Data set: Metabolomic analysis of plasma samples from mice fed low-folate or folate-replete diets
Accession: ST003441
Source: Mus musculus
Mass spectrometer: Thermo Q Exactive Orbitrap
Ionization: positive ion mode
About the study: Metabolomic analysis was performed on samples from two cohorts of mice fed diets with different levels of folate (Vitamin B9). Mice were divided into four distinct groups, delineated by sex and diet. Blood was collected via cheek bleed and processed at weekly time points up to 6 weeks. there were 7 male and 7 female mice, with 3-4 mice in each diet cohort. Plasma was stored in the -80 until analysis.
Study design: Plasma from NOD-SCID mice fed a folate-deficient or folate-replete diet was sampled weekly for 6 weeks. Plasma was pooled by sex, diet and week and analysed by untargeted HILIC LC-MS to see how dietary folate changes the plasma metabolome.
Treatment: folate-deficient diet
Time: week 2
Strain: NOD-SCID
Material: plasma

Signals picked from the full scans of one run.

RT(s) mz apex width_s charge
178 229.119 1.3e5 88 -
178 258.170 1.2e5 35 -
178 251.000 1.1e5 71 -
178 211.169 9.5e4 37 -
178 89.729 9.4e4 5 -
178 244.227 9.1e4 36 -
178 236.122 9.1e4 10 -
178 284.295 9.0e4 5 -
179 304.165 1.7e5 27 -
179 237.123 1.4e5 29 -
179 150.066 1.0e5 97 -
179 144.102 9.2e4 13 -
181 130.065 6.2e5 55 -
181 402.212 5.0e5 13 -
181 105.034 2.5e5 20 -
181 80.049 1.4e5 16 -
181 83.049 1.4e5 26 -
181 228.123 1.1e5 10 -
181 380.174 9.4e4 13 -
182 144.066 6.6e5 24 -
182 192.069 4.6e5 21 -
182 124.052 3.3e5 11 -
182 200.083 1.6e5 20 -
182 264.123 1.6e5 20 -
182 314.180 1.5e5 51 -
182 191.053 1.3e5 18 -
182 185.077 1.1e5 13 -
182 746.568 1.1e5 23 -
182 212.128 1.1e5 35 -
182 92.008 1.1e5 32 -
182 911.476 1.1e5 18 -
182 146.063 1.0e5 7 -
182 394.189 1.0e5 40 -
182 92.046 8.3e4 36 -
183 235.119 6.7e5 17 -
183 836.411 1.6e5 22 -
183 277.118 1.3e5 17 -
183 170.081 1.0e5 12 -
183 92.732 1.0e5 36 -
183 215.103 7.6e4 13 -
183 165.102 7.4e4 22 -
184 247.173 4.8e5 23 -
184 123.052 2.2e5 6 -
184 175.048 1.7e5 11 -
184 220.108 1.7e5 17 -
184 155.070 1.6e5 33 -
184 271.319 1.4e5 67 -
184 164.082 1.3e5 35 -
184 90.177 1.0e5 32 -
184 267.134 1.0e5 19 -
184 271.166 9.6e4 98 -
184 121.028 8.7e4 8 -
184 220.137 7.6e4 16 -
185 86.060 5.2e5 39 -
185 177.066 4.4e5 13 -
185 835.743 4.4e5 48 -
185 150.058 4.4e5 14 -
185 212.085 4.1e5 117 -
185 702.561 1.2e5 8 -
185 138.055 1.1e5 77 -
185 270.155 1.0e5 29 -
185 829.752 8.5e4 12 -
185 162.055 7.6e4 10 -
185 180.102 7.4e4 6 -
186 140.034 3.0e5 14 -
186 167.107 2.6e5 26 -
186 123.092 1.6e5 52 -
186 621.313 1.5e5 11 -
186 146.060 1.4e5 21 -
186 152.107 1.2e5 28 -
186 185.117 1.0e5 29 -
186 856.580 9.7e4 19 -
188 142.123 4.3e5 31 -
188 212.106 3.5e5 142 -
188 157.170 3.4e5 37 -
188 212.081 1.5e5 26 -
188 97.040 1.3e5 26 -
188 157.097 1.0e5 22 -
188 122.060 9.3e4 12 -
188 91.971 9.1e4 42 -
188 120.081 8.0e4 13 -
188 124.039 7.6e4 17 -
188 214.108 7.6e4 10 -
188 212.112 7.4e4 6 -
189 201.102 7.5e5 17 -
189 188.071 5.8e5 19 1
189 391.157 1.0e5 36 -
189 96.044 9.4e4 8 -
189 207.088 8.6e4 8 -
189 182.093 8.4e4 17 -
190 280.154 5.9e5 22 1
190 159.092 3.7e5 19 -
190 192.087 3.6e5 14 -
190 205.097 3.5e5 18 -
190 179.104 1.9e5 17 -
190 143.082 1.8e5 73 -
190 135.055 1.1e5 22 -
190 843.071 1.0e5 14 -
190 842.401 7.4e4 16 -
191 229.097 4.0e5 18 -
191 171.121 1.8e5 31 -
191 123.067 1.8e5 16 -
191 269.090 1.6e5 23 -
191 198.112 1.3e5 65 -
191 184.108 8.5e4 23 -
191 174.055 8.5e4 12 -
191 283.165 7.7e4 14 -
192 85.076 9.8e5 5 -
192 202.050 1.4e5 13 -
192 126.055 1.4e5 18 -
192 113.090 9.8e4 79 -
192 153.055 9.1e4 13 -
192 203.058 8.2e4 8 -
192 219.123 7.9e4 11 -
192 203.110 7.8e4 12 -
194 95.060 1.0e6 132 -
194 369.351 5.0e5 169 -
194 212.085 4.1e5 80 -
194 250.093 2.2e5 13 -
194 153.091 2.0e5 37 -
194 223.118 1.8e5 38 -
194 135.081 1.2e5 25 -
194 445.165 9.5e4 64 -
194 190.086 8.8e4 16 -
194 157.052 8.5e4 13 -
194 758.496 7.5e4 72 -
195 104.071 7.0e5 133 -
195 188.128 3.7e5 25 -
195 233.113 2.5e5 56 -
195 212.013 1.6e5 86 -
195 112.076 1.1e5 32 -
195 186.113 9.9e4 60 -
195 240.123 7.6e4 20 -
195 177.077 7.5e4 7 -
196 250.051 5.6e5 80 -
196 124.112 3.1e5 25 -
196 441.224 1.3e5 23 -
196 452.737 1.3e5 44 2
196 815.694 9.4e4 59 -
196 184.097 7.5e4 11 -
197 228.232 3.4e5 35 -
197 165.077 1.8e5 144 -
197 125.096 1.7e5 35 -
197 212.081 1.5e5 31 -
197 232.118 1.3e5 38 -
197 212.175 1.3e5 12 -
197 180.102 8.0e4 10 -
197 768.552 7.6e4 14 -
198 128.071 9.5e5 82 1
198 212.109 1.4e5 110 -
198 84.620 1.2e5 6 -
198 197.092 8.5e4 5 -
200 270.315 5.8e5 66 -
200 253.128 2.3e5 34 -
200 273.145 1.1e5 54 -
200 169.086 9.2e4 7 -
200 119.086 7.6e4 42 -
201 87.092 5.3e5 7 -
201 153.114 4.1e5 6 -
201 111.092 3.6e5 6 -
201 84.508 2.5e5 17 -
201 89.618 1.4e5 22 -
201 842.735 1.1e5 8 -
202 134.081 9.1e5 4 -
202 689.558 8.2e4 11 -
202 283.165 7.4e4 11 -
203 167.082 3.5e5 29 -
203 272.186 1.6e5 32 -
203 242.223 1.5e5 58 -
203 621.063 9.3e4 30 -
204 140.082 5.7e5 96 -
204 227.103 7.8e4 24 -
204 102.066 7.6e4 17 -
204 131.082 7.2e4 17 -
206 188.092 2.0e5 42 -
206 244.154 1.8e5 28 -
206 149.071 1.7e5 22 -
206 190.071 1.7e5 26 -
206 405.199 1.6e5 109 -
206 87.511 1.6e5 24 -
206 285.084 1.1e5 26 -
206 181.097 7.5e4 18 -
207 195.077 4.2e5 19 -
207 279.134 2.6e5 22 -
207 204.066 1.1e5 12 -
207 137.096 1.0e5 82 -
207 248.029 9.0e4 11 -
207 905.593 9.0e4 14 -
207 148.060 7.9e4 18 -
208 87.175 1.2e5 16 -
208 269.150 9.6e4 17 -
209 127.039 4.1e5 18 -
209 263.139 2.7e5 46 -
209 156.063 2.1e5 14 -
210 112.051 5.9e5 20 -
210 160.133 3.6e5 23 -
210 211.144 3.1e5 22 -
210 114.128 1.9e5 20 -
210 242.284 1.6e5 48 -
210 199.169 1.6e5 164 -
